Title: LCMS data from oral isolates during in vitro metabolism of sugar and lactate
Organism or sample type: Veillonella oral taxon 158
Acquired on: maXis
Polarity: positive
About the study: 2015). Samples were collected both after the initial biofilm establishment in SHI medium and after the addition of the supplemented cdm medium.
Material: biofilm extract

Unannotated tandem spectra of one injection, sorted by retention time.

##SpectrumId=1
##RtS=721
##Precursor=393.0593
#	m/z	rel_int [%]
1	116.054	36
2	162.042	8
3	172.116	96
4	184.075	8
5	204.088	12
6	293.283	9
7	350.297	12
8	372.262	8
9	390.322	8
10	393.056	100

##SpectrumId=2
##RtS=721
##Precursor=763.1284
#	m/z	rel_int [%]
1	116.053	21
2	172.115	40
3	173.119	7
4	184.073	12
5	188.966	4
6	204.086	10
7	393.056	100
8	394.057	23
9	395.052	15

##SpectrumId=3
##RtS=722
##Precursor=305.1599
#	m/z	rel_int [%]
1	107.967	8
2	156.892	9
3	199.093	10
4	218.923	9
5	245.101	12
6	247.236	12
7	252.999	11
8	266.109	8
9	281.005	10
10	305.157	100

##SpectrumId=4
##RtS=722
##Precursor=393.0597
#	m/z	rel_int [%]
1	116.052	30
2	117.055	7
3	118.050	6
4	139.058	6
5	172.116	100
6	174.123	6
7	204.087	15
8	205.092	6
9	349.271	6
10	393.054	73

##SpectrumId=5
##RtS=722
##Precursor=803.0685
#	m/z	rel_int [%]
1	116.053	18
2	172.115	60
3	173.117	9
4	184.074	17
5	432.997	100
6	433.998	25
7	434.993	42
8	435.994	9
9	471.107	23
10	473.104	14

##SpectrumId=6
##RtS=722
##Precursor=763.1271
#	m/z	rel_int [%]
1	116.050	13
2	125.001	6
3	172.116	46
4	173.119	6
5	184.073	38
6	204.087	6
7	393.054	100
8	394.058	20
9	395.053	19
10	760.587	12

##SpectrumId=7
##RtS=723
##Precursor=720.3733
#	m/z	rel_int [%]
1	116.054	12
2	172.118	31
3	184.074	96
4	350.303	53
5	393.055	100
6	394.060	34
7	395.054	55
8	577.546	12
9	717.592	19
10	718.593	31

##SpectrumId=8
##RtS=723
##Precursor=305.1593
#	m/z	rel_int [%]
1	107.084	10
2	124.988	10
3	142.121	10
4	183.115	12
5	220.874	10
6	238.912	11
7	255.182	13
8	256.121	11
9	272.165	10
10	305.157	100

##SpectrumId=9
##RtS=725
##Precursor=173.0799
#	m/z	rel_int [%]
1	107.963	8
2	128.046	12
3	130.962	14
4	139.054	18
5	146.094	8
6	173.077	100

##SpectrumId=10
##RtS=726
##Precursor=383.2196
#	m/z	rel_int [%]
1	116.052	13
2	137.080	7
3	156.133	8
4	172.115	53
5	173.119	18
6	174.113	8
7	292.156	7
8	313.233	6
9	381.064	7
10	383.215	100

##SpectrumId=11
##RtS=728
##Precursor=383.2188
#	m/z	rel_int [%]
1	116.053	17
2	172.115	100
3	173.118	12
4	174.108	5
5	383.217	77

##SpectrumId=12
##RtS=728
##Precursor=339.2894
#	m/z	rel_int [%]
1	127.057	10
2	153.168	9
3	158.963	9
4	260.878	9
5	265.135	10
6	268.980	11
7	283.174	8
8	319.882	9
9	337.274	30
10	339.285	100

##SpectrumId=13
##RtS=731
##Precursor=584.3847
#	m/z	rel_int [%]
1	129.093	9
2	282.279	100
3	283.283	19
4	284.289	10
5	300.288	28
6	564.532	58
7	565.540	27
8	566.549	12
9	582.540	26
10	584.380	78

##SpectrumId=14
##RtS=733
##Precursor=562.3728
#	m/z	rel_int [%]
1	184.072	11
2	262.121	11
3	337.082	9
4	548.686	10
5	559.431	23
6	559.524	15
7	560.157	10
8	560.420	13
9	560.518	20
10	562.366	100

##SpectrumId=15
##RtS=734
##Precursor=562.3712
#	m/z	rel_int [%]
1	123.118	8
2	221.140	9
3	256.262	28
4	257.261	18
5	257.291	8
6	551.880	8
7	559.434	35
8	560.436	29
9	560.538	19
10	562.365	100

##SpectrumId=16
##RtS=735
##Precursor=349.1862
#	m/z	rel_int [%]
1	205.122	13
2	246.889	12
3	251.164	14
4	292.915	11
5	295.219	15
6	307.263	11
7	308.227	12
8	310.758	17
9	327.228	14
10	349.185	100

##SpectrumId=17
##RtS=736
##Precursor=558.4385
#	m/z	rel_int [%]
1	102.095	11
2	136.119	5
3	173.079	25
4	243.102	5
5	256.263	100
6	257.263	14
7	258.327	5
8	398.353	5
9	432.961	5
10	558.437	56

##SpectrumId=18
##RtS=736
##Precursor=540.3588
#	m/z	rel_int [%]
1	172.143	10
2	248.161	8
3	276.149	9
4	282.285	11
5	299.303	9
6	395.444	10
7	492.793	9
8	524.422	9
9	538.417	9
10	540.353	100

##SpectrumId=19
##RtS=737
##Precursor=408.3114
#	m/z	rel_int [%]
1	178.120	24
2	184.072	28
3	206.152	22
4	221.174	100
5	222.178	39
6	236.168	19
7	237.170	16
8	250.178	72
9	266.168	42
10	406.299	24

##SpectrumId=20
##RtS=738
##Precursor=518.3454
#	m/z	rel_int [%]
1	173.082	8
2	184.883	6
3	290.051	7
4	385.768	6
5	439.219	6
6	476.264	6
7	483.199	6
8	515.394	9
9	516.392	11
10	518.340	100

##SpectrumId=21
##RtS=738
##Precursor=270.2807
#	m/z	rel_int [%]
1	117.070	10
2	131.084	8
3	135.006	10
4	157.097	9
5	177.169	10
6	189.164	13
7	215.179	12
8	217.189	9
9	229.109	10
10	270.278	100

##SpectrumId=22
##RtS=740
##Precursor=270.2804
#	m/z	rel_int [%]
1	129.068	11
2	135.005	13
3	149.138	11
4	158.958	10
5	172.083	14
6	177.164	11
7	185.888	14
8	217.186	13
9	226.227	10
10	270.278	100

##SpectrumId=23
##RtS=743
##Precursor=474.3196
#	m/z	rel_int [%]
1	114.094	8
2	135.014	8
3	221.174	13
4	244.195	8
5	419.235	8
6	432.840	8
7	458.309	9
8	459.523	10
9	472.368	10
10	474.316	100

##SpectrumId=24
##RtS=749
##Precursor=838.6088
#	m/z	rel_int [%]
1	184.075	100
2	327.226	27
3	578.884	20
4	653.598	21
5	776.612	22
6	778.610	24
7	781.551	21
8	835.656	21
9	836.622	33
10	836.659	37

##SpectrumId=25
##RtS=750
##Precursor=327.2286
#	m/z	rel_int [%]
1	116.056	51
2	151.113	37
3	181.157	39
4	231.171	49
5	265.262	39
6	267.272	53
7	285.298	41
8	286.305	100
9	310.144	46
10	325.323	47

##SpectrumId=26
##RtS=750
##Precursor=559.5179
#	m/z	rel_int [%]
1	105.071	32
2	212.011	35
3	220.155	48
4	256.264	100
5	261.255	35
6	270.988	40
7	277.908	33
8	354.909	37
9	517.381	33
10	521.713	38

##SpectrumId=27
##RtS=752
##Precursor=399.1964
#	m/z	rel_int [%]
1	116.051	10
2	172.086	5
3	172.115	100
4	173.117	12
5	184.069	8
6	233.194	6
7	311.302	5
8	387.744	5
9	389.251	5
10	399.195	11

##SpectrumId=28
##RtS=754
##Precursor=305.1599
#	m/z	rel_int [%]
1	125.131	4
2	169.164	4
3	174.985	6
4	204.086	5
5	233.073	7
6	290.183	7
7	302.831	4
8	303.150	5
9	303.230	7
10	305.157	100

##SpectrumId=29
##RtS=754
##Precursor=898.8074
#	m/z	rel_int [%]
1	260.953	7
2	270.971	8
3	294.949	9
4	401.203	8
5	441.186	8
6	451.263	9
7	522.596	100
8	523.598	39
9	524.607	14
10	551.254	8

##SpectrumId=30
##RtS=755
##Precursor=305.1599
#	m/z	rel_int [%]
1	178.172	4
2	204.086	8
3	205.088	4
4	267.272	4
5	290.200	6
6	303.188	5
7	305.157	100
